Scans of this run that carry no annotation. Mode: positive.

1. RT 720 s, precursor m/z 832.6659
832.667|100.0  665.512|3.7  697.522|1.0  775.520|0.8  670.616|0.7  666.517|0.7  184.075|0.7

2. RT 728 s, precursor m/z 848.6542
848.660|100.0  847.679|1.2

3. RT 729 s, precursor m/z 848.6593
848.660|100.0  847.672|0.6

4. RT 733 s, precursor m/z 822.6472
822.645|100.0  264.271|9.1  628.611|5.1  691.525|3.1  646.616|2.7  629.609|2.7  252.269|2.5  282.278|2.4
808.670|1.7

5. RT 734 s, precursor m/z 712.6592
464.518|100.0  712.660|84.9  465.521|40.7  641.512|6.7  466.521|6.0  161.130|3.8  642.508|3.3  240.267|3.3

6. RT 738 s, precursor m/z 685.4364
685.436|100.0  683.435|6.5

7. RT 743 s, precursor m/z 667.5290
667.527|100.0  311.298|8.3  264.267|7.6  300.292|7.2

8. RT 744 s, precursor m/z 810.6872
264.268|100.0  630.619|23.1  282.278|19.5  265.273|16.4  792.672|15.0  612.611|11.0  631.620|10.6  252.267|10.4
807.655|9.3  793.678|9.0  671.510|6.0  769.482|5.1  164.008|4.5  614.620|4.5  283.284|4.3  613.620|4.1
808.656|4.0  649.521|3.4

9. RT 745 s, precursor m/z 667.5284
667.527|100.0  311.295|12.0  283.263|9.3  264.265|6.1  282.282|4.9  665.458|4.7

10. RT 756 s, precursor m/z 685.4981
617.514|100.0  618.516|38.8  619.519|8.9  683.414|5.3

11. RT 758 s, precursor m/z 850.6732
850.675|100.0  848.582|2.1  848.654|1.8  158.964|1.4

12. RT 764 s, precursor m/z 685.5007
617.510|100.0  618.517|39.8  619.515|9.2  313.277|6.6  617.435|4.1  90.977|4.0

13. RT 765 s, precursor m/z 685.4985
617.512|100.0  618.516|42.4  619.516|8.9  683.443|5.8

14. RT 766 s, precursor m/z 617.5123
617.513|100.0  539.997|11.2  477.991|10.4  615.577|8.0  455.986|7.8

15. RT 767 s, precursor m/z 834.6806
834.679|100.0  832.684|1.8

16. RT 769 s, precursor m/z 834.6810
834.680|100.0  832.693|0.7  832.660|0.5

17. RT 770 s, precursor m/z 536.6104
536.612|100.0  282.275|5.3

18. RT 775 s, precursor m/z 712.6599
464.520|100.0  712.662|72.6  465.522|34.5  161.133|9.7  466.528|4.7  668.667|4.6  552.529|4.1  669.672|3.9
550.522|3.7  462.505|3.6

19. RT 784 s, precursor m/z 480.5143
480.515|100.0  256.264|10.1  228.230|3.9

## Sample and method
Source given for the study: food metagenome
Acquired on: maXis
Study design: Untargeted LC-MS/MS foodomics survey of many different foods (plants, meats, fish, teas, nuts) extracted with ethanol. Each sample is a different food item, so the design is a catalogue of food types rather than an intervention.
Sample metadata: food type: Lizard; extract: ethanol; method: C18 RP-UHPLC, positive mode, Bruker maXis Impact; setting: food; material: lizard
Study: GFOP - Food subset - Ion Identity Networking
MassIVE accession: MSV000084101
